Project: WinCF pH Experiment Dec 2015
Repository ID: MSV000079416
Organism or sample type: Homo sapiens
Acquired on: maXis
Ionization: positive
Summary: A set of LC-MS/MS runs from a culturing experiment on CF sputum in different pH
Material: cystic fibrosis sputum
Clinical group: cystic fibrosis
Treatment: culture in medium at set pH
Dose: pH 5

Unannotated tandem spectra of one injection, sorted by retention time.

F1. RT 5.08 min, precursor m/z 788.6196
pico 118.0820 intens. 12.0, pico 125.0023 intens. 15.4, pico 162.0430 intens. 10.2, pico 184.0714 intens. 100.0, pico 184.1098 intens. 12.0, pico 185.0795 intens. 12.0, pico 265.2437 intens. 20.2, pico 268.1656 intens. 10.6, pico 324.2580 intens. 11.6, pico 375.1700 intens. 11.4, pico 437.2056 intens. 11.0, pico 446.9906 intens. 11.4, pico 734.3345 intens. 10.8, pico 788.6230 intens. 11.8

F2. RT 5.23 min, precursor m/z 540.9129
pico 152.9999 intens. 26.4, pico 200.9525 intens. 21.1, pico 202.9483 intens. 25.2, pico 210.0622 intens. 20.8, pico 274.0325 intens. 31.0, pico 352.9464 intens. 100.0, pico 353.9483 intens. 20.4, pico 354.9460 intens. 87.3, pico 355.9435 intens. 15.6, pico 379.0326 intens. 34.7, pico 380.0421 intens. 17.0, pico 381.0302 intens. 62.4, pico 459.9482 intens. 17.7, pico 540.9180 intens. 32.6

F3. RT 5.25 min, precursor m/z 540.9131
pico 152.9996 intens. 27.2, pico 200.9502 intens. 14.6, pico 210.0649 intens. 33.0, pico 352.9456 intens. 94.2, pico 353.9507 intens. 26.0, pico 354.9445 intens. 100.0, pico 355.9504 intens. 19.6, pico 379.0314 intens. 60.1, pico 380.0315 intens. 20.3, pico 381.0310 intens. 46.5, pico 382.0380 intens. 12.6, pico 444.9271 intens. 13.8, pico 538.9175 intens. 21.3, pico 540.9099 intens. 47.8

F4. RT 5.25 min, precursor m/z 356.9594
pico 105.0332 intens. 40.9, pico 119.1037 intens. 6.2, pico 120.0189 intens. 16.3, pico 121.0303 intens. 8.8, pico 138.0300 intens. 10.7, pico 141.0001 intens. 6.5, pico 166.0785 intens. 6.1, pico 168.9934 intens. 100.0, pico 169.9981 intens. 8.8, pico 170.9882 intens. 10.2, pico 194.0693 intens. 7.4, pico 195.0787 intens. 23.3, pico 196.0822 intens. 8.3, pico 295.1925 intens. 5.6

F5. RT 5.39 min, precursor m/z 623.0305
pico 154.0463 intens. 48.8, pico 261.1574 intens. 60.0, pico 316.1544 intens. 55.2, pico 329.9565 intens. 44.0, pico 358.9345 intens. 44.8, pico 392.1811 intens. 47.2, pico 413.9667 intens. 43.2, pico 444.1075 intens. 60.0, pico 502.8923 intens. 47.2, pico 504.3467 intens. 49.6, pico 555.3723 intens. 46.4, pico 558.0176 intens. 58.4, pico 566.3416 intens. 50.4, pico 623.0351 intens. 100.0

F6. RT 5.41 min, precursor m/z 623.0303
pico 104.1115 intens. 47.7, pico 193.0441 intens. 58.5, pico 245.0958 intens. 46.9, pico 253.2954 intens. 46.2, pico 356.2620 intens. 44.6, pico 365.1625 intens. 47.7, pico 437.1955 intens. 69.2, pico 486.9324 intens. 53.1, pico 488.2757 intens. 40.0, pico 490.8312 intens. 43.9, pico 505.2985 intens. 41.6, pico 582.3062 intens. 53.9, pico 621.3202 intens. 56.2, pico 623.0299 intens. 100.0

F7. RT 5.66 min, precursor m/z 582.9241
pico 168.9936 intens. 100.0, pico 170.9881 intens. 18.0, pico 260.9970 intens. 10.8, pico 353.9320 intens. 12.9, pico 354.9593 intens. 72.5, pico 355.9635 intens. 21.3, pico 356.9609 intens. 26.8, pico 357.9600 intens. 21.6, pico 380.9409 intens. 11.0, pico 399.9635 intens. 15.7, pico 538.9082 intens. 34.4, pico 540.9067 intens. 13.5, pico 542.8930 intens. 18.2, pico 542.9254 intens. 30.2

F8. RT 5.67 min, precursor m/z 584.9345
pico 145.0647 intens. 11.5, pico 157.0812 intens. 11.5, pico 168.9934 intens. 80.3, pico 173.0781 intens. 23.8, pico 186.0814 intens. 13.8, pico 265.2275 intens. 11.5, pico 288.1920 intens. 10.8, pico 290.0884 intens. 13.3, pico 350.9425 intens. 10.4, pico 354.9595 intens. 72.6, pico 356.9555 intens. 100.0, pico 396.2705 intens. 10.8, pico 455.1178 intens. 10.6, pico 549.2571 intens. 13.4

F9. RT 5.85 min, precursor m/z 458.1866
pico 97.1036 intens. 7.2, pico 154.1895 intens. 6.5, pico 172.9456 intens. 11.5, pico 199.0673 intens. 6.2, pico 271.2281 intens. 6.5, pico 282.2910 intens. 7.2, pico 318.1797 intens. 8.1, pico 319.1911 intens. 78.0, pico 320.1970 intens. 18.5, pico 326.8620 intens. 10.2, pico 337.2029 intens. 100.0, pico 337.3314 intens. 6.9, pico 338.2087 intens. 19.8, pico 355.2121 intens. 31.0

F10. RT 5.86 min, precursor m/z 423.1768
pico 95.0892 intens. 14.9, pico 123.0386 intens. 11.8, pico 142.9378 intens. 100.0, pico 149.0931 intens. 11.2, pico 153.0832 intens. 12.5, pico 160.1003 intens. 11.6, pico 184.0745 intens. 11.0, pico 223.0277 intens. 16.2, pico 238.1524 intens. 14.3, pico 260.2042 intens. 14.3, pico 282.2796 intens. 10.7, pico 332.2085 intens. 12.3, pico 338.2119 intens. 11.0, pico 389.2146 intens. 11.6

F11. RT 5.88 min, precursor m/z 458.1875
pico 108.0443 intens. 11.9, pico 119.0821 intens. 24.2, pico 192.0813 intens. 11.1, pico 234.0806 intens. 11.6, pico 243.1451 intens. 11.2, pico 310.1809 intens. 13.0, pico 319.1900 intens. 92.0, pico 320.1884 intens. 33.1, pico 337.2040 intens. 100.0, pico 337.2547 intens. 13.3, pico 338.2050 intens. 54.7, pico 339.2034 intens. 13.0, pico 354.8712 intens. 12.6, pico 355.2117 intens. 29.9

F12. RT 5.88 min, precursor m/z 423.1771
pico 140.1085 intens. 14.4, pico 142.9378 intens. 100.0, pico 157.0886 intens. 15.1, pico 167.0407 intens. 14.7, pico 184.0697 intens. 12.9, pico 237.0585 intens. 12.9, pico 261.1896 intens. 13.3, pico 313.2023 intens. 13.5, pico 331.2097 intens. 12.6, pico 332.2029 intens. 14.2, pico 341.2518 intens. 14.4, pico 343.2354 intens. 12.9, pico 365.0506 intens. 17.2, pico 399.0216 intens. 13.5

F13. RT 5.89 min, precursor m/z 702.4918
pico 111.0486 intens. 9.4, pico 119.0807 intens. 8.1, pico 126.0513 intens. 7.0, pico 184.0710 intens. 39.1, pico 287.2748 intens. 8.4, pico 288.2861 intens. 100.0, pico 289.2899 intens. 13.2, pico 303.2324 intens. 11.0, pico 304.2335 intens. 9.1, pico 438.1871 intens. 7.5, pico 528.1809 intens. 7.1, pico 605.5669 intens. 8.3, pico 609.0673 intens. 7.8, pico 613.3185 intens. 7.7

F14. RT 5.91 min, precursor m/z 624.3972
pico 135.1207 intens. 11.1, pico 142.9369 intens. 12.7, pico 147.0660 intens. 10.9, pico 219.0909 intens. 10.9, pico 229.1524 intens. 12.5, pico 282.2783 intens. 50.0, pico 288.9520 intens. 12.9, pico 293.2119 intens. 12.3, pico 353.2779 intens. 13.1, pico 355.2835 intens. 11.7, pico 358.6638 intens. 13.3, pico 438.1955 intens. 22.1, pico 471.3376 intens. 11.1, pico 622.0259 intens. 100.0

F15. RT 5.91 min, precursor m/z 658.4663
pico 135.0837 intens. 14.2, pico 142.9369 intens. 14.0, pico 173.1305 intens. 16.1, pico 204.0856 intens. 18.5, pico 212.0859 intens. 15.2, pico 244.2619 intens. 100.0, pico 245.2604 intens. 18.2, pico 288.1044 intens. 13.5, pico 288.2934 intens. 14.2, pico 317.1807 intens. 13.7, pico 393.1388 intens. 13.3, pico 393.9512 intens. 14.6, pico 426.0794 intens. 14.0, pico 437.1863 intens. 22.5

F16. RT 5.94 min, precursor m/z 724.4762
pico 155.0895 intens. 6.3, pico 166.0532 intens. 7.5, pico 227.0838 intens. 5.4, pico 231.1006 intens. 6.8, pico 310.2717 intens. 13.1, pico 318.3539 intens. 5.6, pico 346.7325 intens. 5.6, pico 414.7767 intens. 5.7, pico 437.1920 intens. 100.0, pico 437.2626 intens. 6.5, pico 437.3066 intens. 5.4, pico 438.1928 intens. 37.8, pico 439.2067 intens. 8.1, pico 440.7923 intens. 5.2

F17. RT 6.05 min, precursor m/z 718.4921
pico 118.0822 intens. 8.8, pico 155.0351 intens. 10.9, pico 184.0732 intens. 15.0, pico 217.0567 intens. 8.5, pico 231.1550 intens. 8.5, pico 282.2800 intens. 8.8, pico 302.3028 intens. 18.5, pico 304.2833 intens. 100.0, pico 305.0827 intens. 9.2, pico 305.2870 intens. 46.6, pico 437.1973 intens. 34.3, pico 438.1990 intens. 8.4, pico 507.1372 intens. 8.4, pico 513.3159 intens. 8.6

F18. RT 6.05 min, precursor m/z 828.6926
pico 184.0719 intens. 100.0, pico 253.2640 intens. 10.5, pico 264.2685 intens. 26.4, pico 265.2679 intens. 12.1, pico 413.2437 intens. 12.3, pico 438.1945 intens. 11.1, pico 551.4962 intens. 16.1, pico 606.2308 intens. 10.7, pico 631.6146 intens. 20.7, pico 633.6175 intens. 10.5, pico 648.6255 intens. 19.5, pico 650.6365 intens. 10.2, pico 655.0876 intens. 10.3, pico 810.6423 intens. 10.3

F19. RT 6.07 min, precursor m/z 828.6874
pico 107.0817 intens. 11.4, pico 135.0814 intens. 14.5, pico 184.0717 intens. 100.0, pico 185.0743 intens. 10.8, pico 215.1338 intens. 11.4, pico 246.1397 intens. 11.2, pico 282.2800 intens. 12.0, pico 419.9875 intens. 12.2, pico 499.0666 intens. 11.6, pico 623.0017 intens. 11.2, pico 630.6208 intens. 13.3, pico 631.8751 intens. 11.4, pico 649.6431 intens. 13.0, pico 810.7010 intens. 14.3

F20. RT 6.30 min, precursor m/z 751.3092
pico 184.0751 intens. 6.4, pico 337.1016 intens. 42.0, pico 338.1100 intens. 11.3, pico 361.2698 intens. 9.5, pico 437.1915 intens. 100.0, pico 437.2594 intens. 4.1, pico 437.2662 intens. 6.1, pico 438.1942 intens. 27.5, pico 439.1962 intens. 7.4

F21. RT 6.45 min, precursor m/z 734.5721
pico 67.0787 intens. 6.0, pico 111.1201 intens. 5.4, pico 184.0723 intens. 100.0, pico 185.0812 intens. 11.1, pico 186.0775 intens. 6.0, pico 318.2337 intens. 5.8, pico 322.2699 intens. 5.4, pico 332.3776 intens. 5.9, pico 396.2991 intens. 5.4, pico 400.2227 intens. 5.4, pico 437.1933 intens. 21.6, pico 438.1964 intens. 7.6, pico 481.2343 intens. 7.4, pico 496.3352 intens. 5.6

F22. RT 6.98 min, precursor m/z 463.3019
pico 133.0833 intens. 13.0, pico 172.1093 intens. 12.6, pico 184.0741 intens. 19.9, pico 189.0927 intens. 11.7, pico 210.0872 intens. 12.4, pico 220.8835 intens. 12.8, pico 240.1015 intens. 12.0, pico 288.2967 intens. 12.2, pico 292.2975 intens. 12.0, pico 298.2233 intens. 11.5, pico 311.3027 intens. 11.9, pico 425.3410 intens. 13.9, pico 443.4630 intens. 11.9, pico 463.3023 intens. 100.0

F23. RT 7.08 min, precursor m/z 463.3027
pico 104.1118 intens. 10.3, pico 118.0888 intens. 12.0, pico 123.0721 intens. 8.9, pico 149.1056 intens. 7.7, pico 177.0899 intens. 8.1, pico 193.0860 intens. 7.7, pico 243.0435 intens. 9.5, pico 280.2401 intens. 7.8, pico 291.1974 intens. 8.2, pico 314.1792 intens. 9.6, pico 331.0598 intens. 8.5, pico 352.1996 intens. 9.6, pico 365.1428 intens. 9.5, pico 463.3021 intens. 100.0

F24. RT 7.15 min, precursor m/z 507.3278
pico 111.0382 intens. 3.1, pico 120.0822 intens. 3.3, pico 143.0225 intens. 2.9, pico 171.0547 intens. 3.6, pico 228.0103 intens. 2.7, pico 240.1046 intens. 2.8, pico 282.2720 intens. 3.1, pico 302.1499 intens. 2.8, pico 367.3363 intens. 2.9, pico 381.1914 intens. 5.8, pico 461.2668 intens. 11.6, pico 462.2656 intens. 5.5, pico 488.2847 intens. 3.0, pico 507.3271 intens. 100.0

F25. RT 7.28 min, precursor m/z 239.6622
pico 105.0660 intens. 13.8, pico 109.1019 intens. 13.0, pico 132.0443 intens. 13.4, pico 135.0559 intens. 14.3, pico 154.1105 intens. 15.7, pico 165.0984 intens. 26.4, pico 173.1278 intens. 15.7, pico 179.1403 intens. 14.9, pico 185.1363 intens. 14.1, pico 204.1206 intens. 28.9, pico 208.1181 intens. 15.1, pico 210.1189 intens. 20.1, pico 218.1338 intens. 100.0, pico 235.1800 intens. 14.1

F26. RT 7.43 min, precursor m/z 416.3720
pico 119.0886 intens. 23.1, pico 120.0864 intens. 12.2, pico 129.0907 intens. 100.0, pico 130.0924 intens. 16.3, pico 157.1211 intens. 12.0, pico 163.1024 intens. 14.5, pico 184.0706 intens. 51.4, pico 185.0736 intens. 12.9, pico 264.2670 intens. 14.3, pico 331.3195 intens. 12.5, pico 350.3469 intens. 12.4, pico 374.2407 intens. 15.6, pico 378.2799 intens. 12.5, pico 416.3771 intens. 12.7

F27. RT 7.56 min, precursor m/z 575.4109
pico 121.0622 intens. 12.0, pico 123.0480 intens. 12.0, pico 133.0834 intens. 11.2, pico 162.0987 intens. 10.8, pico 205.1577 intens. 12.7, pico 249.1140 intens. 11.2, pico 270.3158 intens. 24.3, pico 280.2361 intens. 11.2, pico 286.3054 intens. 12.2, pico 291.2320 intens. 11.8, pico 349.8003 intens. 11.4, pico 435.8186 intens. 12.2, pico 561.2726 intens. 12.2, pico 575.4157 intens. 100.0

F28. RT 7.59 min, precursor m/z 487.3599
pico 99.0433 intens. 10.5, pico 104.1117 intens. 10.2, pico 136.0714 intens. 11.7, pico 169.0303 intens. 11.6, pico 184.0711 intens. 11.2, pico 192.0513 intens. 10.0, pico 198.1516 intens. 11.4, pico 199.1378 intens. 12.1, pico 229.0293 intens. 10.2, pico 256.2595 intens. 11.1, pico 324.7169 intens. 13.1, pico 347.3177 intens. 10.5, pico 396.2830 intens. 13.6, pico 487.3592 intens. 100.0

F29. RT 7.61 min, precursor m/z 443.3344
pico 98.0961 intens. 9.3, pico 122.0575 intens. 8.7, pico 123.1140 intens. 8.8, pico 183.1109 intens. 8.7, pico 199.0566 intens. 8.4, pico 224.1698 intens. 7.7, pico 240.0374 intens. 8.1, pico 246.1931 intens. 7.7, pico 258.2909 intens. 9.3, pico 271.0943 intens. 8.7, pico 297.3390 intens. 10.1, pico 304.8935 intens. 10.5, pico 313.2109 intens. 8.1, pico 443.3333 intens. 100.0

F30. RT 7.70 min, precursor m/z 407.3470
pico 124.9980 intens. 18.9, pico 133.0927 intens. 12.2, pico 137.0595 intens. 8.7, pico 152.1502 intens. 10.1, pico 181.0212 intens. 8.9, pico 184.0733 intens. 100.0, pico 185.0737 intens. 10.1, pico 262.2532 intens. 10.4, pico 264.2668 intens. 81.5, pico 265.2764 intens. 12.0, pico 307.2692 intens. 9.8, pico 364.2539 intens. 8.7, pico 392.3079 intens. 8.9, pico 405.3261 intens. 11.3

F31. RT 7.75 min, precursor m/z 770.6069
pico 127.0578 intens. 11.9, pico 142.0211 intens. 11.3, pico 166.0891 intens. 10.8, pico 184.0721 intens. 100.0, pico 185.0737 intens. 10.8, pico 248.2589 intens. 10.5, pico 263.1439 intens. 9.6, pico 374.2969 intens. 13.1, pico 509.4142 intens. 10.1, pico 535.2227 intens. 11.2, pico 611.4664 intens. 9.6, pico 637.3189 intens. 10.1, pico 768.5107 intens. 11.3, pico 770.5993 intens. 26.2

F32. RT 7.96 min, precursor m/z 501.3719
pico 119.0863 intens. 14.8, pico 129.0911 intens. 10.8, pico 135.0927 intens. 14.6, pico 144.1370 intens. 11.2, pico 177.1553 intens. 10.6, pico 184.0706 intens. 17.2, pico 197.1114 intens. 12.7, pico 232.0863 intens. 12.3, pico 246.8694 intens. 12.1, pico 286.1905 intens. 12.3, pico 291.1487 intens. 11.6, pico 333.2758 intens. 10.6, pico 339.1700 intens. 11.6, pico 501.3742 intens. 100.0

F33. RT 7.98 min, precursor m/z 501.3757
pico 132.1057 intens. 9.7, pico 133.0648 intens. 8.0, pico 133.0877 intens. 8.0, pico 136.9288 intens. 10.5, pico 140.0613 intens. 8.3, pico 184.0691 intens. 10.9, pico 227.2571 intens. 8.6, pico 245.7463 intens. 8.3, pico 258.2803 intens. 8.6, pico 264.2278 intens. 11.2, pico 265.2596 intens. 8.1, pico 373.2967 intens. 8.1, pico 486.4055 intens. 8.3, pico 501.3738 intens. 100.0

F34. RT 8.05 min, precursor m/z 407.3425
pico 97.1043 intens. 4.6, pico 120.0845 intens. 5.3, pico 133.0859 intens. 5.1, pico 184.0719 intens. 30.9, pico 185.0754 intens. 4.3, pico 250.1709 intens. 6.9, pico 264.2664 intens. 20.0, pico 268.1433 intens. 4.8, pico 292.2973 intens. 4.1, pico 390.4204 intens. 4.3, pico 405.3027 intens. 6.8, pico 405.3881 intens. 5.2, pico 405.4534 intens. 4.6, pico 407.3413 intens. 100.0

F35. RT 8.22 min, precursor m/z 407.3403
pico 122.0587 intens. 3.0, pico 124.9984 intens. 2.7, pico 133.0444 intens. 2.3, pico 150.0859 intens. 3.0, pico 164.1031 intens. 2.5, pico 182.0941 intens. 3.4, pico 183.0891 intens. 2.2, pico 184.0703 intens. 15.6, pico 192.1303 intens. 2.3, pico 209.1088 intens. 2.3, pico 221.1736 intens. 2.9, pico 250.1696 intens. 4.1, pico 264.2673 intens. 3.3, pico 407.3398 intens. 100.0

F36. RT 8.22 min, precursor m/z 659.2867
pico 163.1102 intens. 9.9, pico 212.1641 intens. 9.2, pico 219.1675 intens. 10.0, pico 267.1187 intens. 27.7, pico 283.0687 intens. 9.3, pico 323.1830 intens. 35.0, pico 324.1851 intens. 10.9, pico 337.2051 intens. 9.2, pico 339.2318 intens. 9.0, pico 415.1739 intens. 14.9, pico 471.2361 intens. 10.9, pico 478.3263 intens. 12.9, pico 531.2744 intens. 8.9, pico 659.2886 intens. 100.0

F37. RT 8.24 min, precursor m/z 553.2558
pico 119.0866 intens. 13.9, pico 140.0709 intens. 9.0, pico 157.0837 intens. 7.6, pico 216.0443 intens. 8.6, pico 251.0887 intens. 6.9, pico 264.1271 intens. 9.3, pico 286.3045 intens. 11.9, pico 314.2453 intens. 7.6, pico 344.1974 intens. 6.6, pico 347.2876 intens. 6.7, pico 409.3711 intens. 10.1, pico 459.4412 intens. 6.8, pico 504.3367 intens. 6.8, pico 553.2534 intens. 100.0

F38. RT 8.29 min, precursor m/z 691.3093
pico 184.0728 intens. 100.0, pico 185.0738 intens. 24.8, pico 250.1792 intens. 15.0, pico 381.1970 intens. 13.0, pico 388.2271 intens. 12.3, pico 408.3640 intens. 16.3, pico 419.3315 intens. 14.5, pico 421.8020 intens. 13.4, pico 478.1464 intens. 12.5, pico 480.7538 intens. 12.3, pico 510.5493 intens. 12.5, pico 550.5438 intens. 13.0, pico 552.4112 intens. 14.5, pico 691.3091 intens. 68.3

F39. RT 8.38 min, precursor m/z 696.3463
pico 169.1025 intens. 13.1, pico 184.0723 intens. 17.0, pico 211.2066 intens. 17.2, pico 221.1909 intens. 14.1, pico 299.1475 intens. 13.8, pico 335.2499 intens. 22.2, pico 337.2757 intens. 13.8, pico 414.1895 intens. 15.0, pico 444.2754 intens. 15.6, pico 552.5373 intens. 13.4, pico 581.2422 intens. 37.4, pico 637.3021 intens. 23.6, pico 638.3109 intens. 17.7, pico 659.2856 intens. 100.0

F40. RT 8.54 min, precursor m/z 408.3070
pico 94.0262 intens. 24.1, pico 108.0425 intens. 21.8, pico 122.0565 intens. 24.5, pico 137.0773 intens. 41.3, pico 164.1052 intens. 34.2, pico 178.1169 intens. 22.3, pico 179.1267 intens. 26.1, pico 184.0721 intens. 100.0, pico 192.1357 intens. 24.8, pico 206.1505 intens. 23.6, pico 250.1770 intens. 94.7, pico 264.2692 intens. 52.7, pico 266.1703 intens. 26.6, pico 267.1747 intens. 28.2

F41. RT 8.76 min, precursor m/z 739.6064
pico 138.0528 intens. 6.1, pico 146.9806 intens. 7.5, pico 184.0716 intens. 100.0, pico 185.0772 intens. 20.0, pico 186.0763 intens. 18.2, pico 204.0777 intens. 5.1, pico 378.2879 intens. 6.2, pico 381.2955 intens. 50.0, pico 382.2964 intens. 7.6, pico 558.9448 intens. 4.3, pico 603.5403 intens. 4.7, pico 680.4960 intens. 5.7, pico 683.4979 intens. 7.5, pico 736.5791 intens. 6.3

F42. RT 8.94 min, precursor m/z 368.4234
pico 98.0094 intens. 8.8, pico 102.0551 intens. 10.7, pico 105.0766 intens. 13.6, pico 133.1006 intens. 9.0, pico 139.1503 intens. 9.3, pico 145.1032 intens. 8.6, pico 153.1266 intens. 11.2, pico 161.1316 intens. 8.9, pico 165.1273 intens. 10.3, pico 184.0730 intens. 16.2, pico 264.2690 intens. 14.8, pico 272.2901 intens. 8.5, pico 324.3242 intens. 10.4, pico 368.4222 intens. 100.0

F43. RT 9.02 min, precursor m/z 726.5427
pico 184.0740 intens. 32.3, pico 337.2713 intens. 64.4, pico 338.2787 intens. 26.0, pico 339.2870 intens. 57.9, pico 340.2933 intens. 25.4, pico 363.2867 intens. 23.7, pico 390.2818 intens. 24.4, pico 585.5284 intens. 30.0, pico 586.5356 intens. 29.3, pico 589.5122 intens. 20.7, pico 683.2308 intens. 100.0, pico 684.2427 intens. 38.3, pico 685.2299 intens. 73.7, pico 686.2379 intens. 27.4

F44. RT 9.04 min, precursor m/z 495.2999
pico 133.0928 intens. 11.0, pico 168.1143 intens. 9.0, pico 173.0917 intens. 9.0, pico 206.1616 intens. 9.3, pico 239.1450 intens. 9.3, pico 247.2423 intens. 11.6, pico 254.2763 intens. 15.0, pico 255.2547 intens. 9.3, pico 256.2629 intens. 9.1, pico 363.2156 intens. 10.0, pico 478.5359 intens. 10.1, pico 492.4053 intens. 31.6, pico 493.4089 intens. 52.0, pico 495.3003 intens. 100.0

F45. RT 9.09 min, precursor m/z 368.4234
pico 102.0614 intens. 6.8, pico 121.0933 intens. 6.0, pico 135.1132 intens. 6.3, pico 173.0030 intens. 6.1, pico 184.0741 intens. 11.4, pico 185.0802 intens. 6.6, pico 185.1208 intens. 6.8, pico 201.1604 intens. 6.8, pico 265.2708 intens. 9.0, pico 324.3245 intens. 14.1, pico 352.3574 intens. 15.7, pico 366.2766 intens. 6.6, pico 366.3156 intens. 16.0, pico 368.4235 intens. 100.0

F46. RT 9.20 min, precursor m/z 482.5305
pico 113.0733 intens. 12.1, pico 163.1461 intens. 11.8, pico 170.1308 intens. 15.6, pico 175.0693 intens. 11.6, pico 176.1046 intens. 11.8, pico 184.0672 intens. 27.2, pico 215.1270 intens. 17.0, pico 229.1379 intens. 18.2, pico 240.1175 intens. 19.2, pico 254.2399 intens. 26.8, pico 258.2765 intens. 24.6, pico 464.4329 intens. 17.0, pico 464.5177 intens. 38.4, pico 482.5286 intens. 100.0

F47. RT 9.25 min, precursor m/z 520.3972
pico 98.9860 intens. 9.6, pico 163.1180 intens. 8.4, pico 199.1463 intens. 7.6, pico 201.0896 intens. 7.6, pico 209.1148 intens. 10.9, pico 254.2446 intens. 100.0, pico 255.2463 intens. 17.6, pico 259.1189 intens. 8.5, pico 267.1592 intens. 8.3, pico 270.3060 intens. 8.5, pico 361.2080 intens. 11.2, pico 362.3484 intens. 8.9, pico 517.4777 intens. 7.2, pico 520.3942 intens. 46.7

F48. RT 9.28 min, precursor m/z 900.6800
pico 184.0727 intens. 100.0, pico 246.0961 intens. 13.6, pico 276.2737 intens. 14.7, pico 279.1957 intens. 26.2, pico 281.1323 intens. 13.6, pico 282.1388 intens. 13.8, pico 335.2176 intens. 14.9, pico 391.2812 intens. 14.7, pico 392.1622 intens. 14.5, pico 452.3787 intens. 13.6, pico 495.2902 intens. 13.6, pico 519.4146 intens. 14.0, pico 578.7385 intens. 14.0, pico 900.6887 intens. 16.1

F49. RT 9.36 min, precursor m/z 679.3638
pico 149.0222 intens. 18.6, pico 184.0736 intens. 22.2, pico 204.0887 intens. 18.4, pico 215.1410 intens. 18.2, pico 271.1995 intens. 24.2, pico 279.1893 intens. 16.6, pico 335.1798 intens. 45.0, pico 338.3434 intens. 32.8, pico 339.3442 intens. 29.7, pico 509.1817 intens. 55.7, pico 565.2457 intens. 40.8, pico 621.3116 intens. 100.0, pico 622.3080 intens. 24.4, pico 643.2958 intens. 35.5

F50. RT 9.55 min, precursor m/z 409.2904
pico 95.0878 intens. 62.4, pico 103.1281 intens. 64.6, pico 137.1408 intens. 46.6, pico 151.0806 intens. 60.9, pico 158.1544 intens. 46.6, pico 184.0719 intens. 100.0, pico 197.1145 intens. 42.8, pico 202.9908 intens. 42.8, pico 205.2288 intens. 43.6, pico 213.0191 intens. 57.9, pico 251.1742 intens. 64.6, pico 264.2644 intens. 51.9, pico 393.3358 intens. 45.1, pico 407.2817 intens. 45.1

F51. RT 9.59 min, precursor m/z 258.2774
pico 125.0978 intens. 14.0, pico 130.0598 intens. 9.5, pico 137.0952 intens. 9.3, pico 146.0588 intens. 9.6, pico 147.0659 intens. 25.7, pico 148.0898 intens. 11.2, pico 175.0604 intens. 100.0, pico 176.0604 intens. 11.4, pico 188.0705 intens. 9.0, pico 189.0775 intens. 12.2, pico 201.1369 intens. 12.2, pico 202.0543 intens. 9.1, pico 218.1531 intens. 9.5, pico 242.1696 intens. 12.2

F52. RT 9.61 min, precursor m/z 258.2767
pico 98.0091 intens. 10.2, pico 131.0842 intens. 12.0, pico 146.0577 intens. 32.3, pico 147.0689 intens. 10.6, pico 163.1175 intens. 10.4, pico 175.0603 intens. 100.0, pico 176.0713 intens. 31.1, pico 184.0962 intens. 10.6, pico 188.0682 intens. 37.4, pico 189.0733 intens. 10.8, pico 199.0545 intens. 10.6, pico 210.1215 intens. 10.4, pico 211.0938 intens. 13.9, pico 242.1788 intens. 13.5

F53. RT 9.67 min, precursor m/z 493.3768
pico 240.2648 intens. 25.1, pico 254.2795 intens. 13.7, pico 268.2976 intens. 15.2, pico 294.3149 intens. 16.2, pico 405.3234 intens. 74.7, pico 406.3257 intens. 20.8, pico 433.3180 intens. 100.0, pico 433.3734 intens. 15.5, pico 434.3228 intens. 31.7, pico 451.3286 intens. 89.7, pico 452.3340 intens. 52.4, pico 453.3263 intens. 16.9, pico 454.4100 intens. 13.4, pico 493.3734 intens. 13.9

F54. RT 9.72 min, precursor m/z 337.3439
pico 74.0136 intens. 81.7, pico 95.0835 intens. 76.1, pico 114.0879 intens. 80.3, pico 146.0938 intens. 87.3, pico 155.1763 intens. 88.7, pico 158.1571 intens. 100.0, pico 186.1875 intens. 97.2, pico 203.1724 intens. 88.7, pico 205.1949 intens. 73.2, pico 224.1309 intens. 81.7, pico 234.1570 intens. 85.9, pico 279.1227 intens. 93.0, pico 279.1626 intens. 85.9, pico 280.1133 intens. 78.9

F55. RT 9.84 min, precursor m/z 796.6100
pico 146.9791 intens. 4.7, pico 164.0044 intens. 4.6, pico 184.0721 intens. 100.0, pico 186.0735 intens. 5.8, pico 508.5436 intens. 34.5, pico 509.5487 intens. 14.8, pico 510.5580 intens. 8.3, pico 735.5280 intens. 4.8, pico 794.6036 intens. 8.3, pico 796.6120 intens. 6.5

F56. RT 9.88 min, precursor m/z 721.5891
pico 184.0724 intens. 100.0, pico 185.0741 intens. 9.1, pico 577.5164 intens. 12.6, pico 578.5215 intens. 14.8, pico 579.5388 intens. 6.8

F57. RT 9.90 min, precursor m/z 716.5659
pico 184.0718 intens. 82.3, pico 252.2671 intens. 10.5, pico 264.2672 intens. 100.0, pico 265.2713 intens. 25.8, pico 272.2574 intens. 18.4, pico 282.2740 intens. 12.6, pico 506.4920 intens. 20.1, pico 518.4926 intens. 54.0, pico 519.4942 intens. 22.4, pico 520.5010 intens. 16.8, pico 536.5024 intens. 42.4, pico 537.5081 intens. 24.7, pico 577.5202 intens. 41.8, pico 578.5178 intens. 18.3

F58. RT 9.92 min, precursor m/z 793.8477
pico 184.0718 intens. 100.0, pico 185.0745 intens. 21.3, pico 288.1964 intens. 9.2, pico 438.5050 intens. 10.9, pico 508.5453 intens. 65.4, pico 509.5474 intens. 36.2, pico 510.5605 intens. 11.6, pico 605.5574 intens. 9.9, pico 606.5615 intens. 8.0, pico 649.5185 intens. 8.0, pico 737.5513 intens. 8.1, pico 738.5504 intens. 9.3, pico 790.5402 intens. 14.4, pico 791.5460 intens. 10.4

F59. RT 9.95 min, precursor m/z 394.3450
pico 130.1166 intens. 6.9, pico 137.0943 intens. 6.5, pico 149.0277 intens. 7.3, pico 169.0974 intens. 6.8, pico 177.0862 intens. 6.4, pico 182.0930 intens. 6.9, pico 226.0933 intens. 7.5, pico 232.1141 intens. 6.3, pico 264.2671 intens. 6.7, pico 301.0556 intens. 11.3, pico 323.2592 intens. 8.8, pico 347.3064 intens. 6.7, pico 354.1715 intens. 7.5, pico 394.3448 intens. 100.0

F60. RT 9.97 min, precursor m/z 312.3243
pico 98.0957 intens. 11.0, pico 123.1183 intens. 12.2, pico 124.1040 intens. 10.6, pico 130.9366 intens. 13.3, pico 147.0903 intens. 12.0, pico 149.0788 intens. 12.0, pico 177.0580 intens. 15.1, pico 238.0946 intens. 11.0, pico 255.1279 intens. 10.1, pico 268.1465 intens. 9.9, pico 283.2664 intens. 11.9, pico 294.3162 intens. 23.6, pico 310.2375 intens. 9.5, pico 312.3220 intens. 100.0
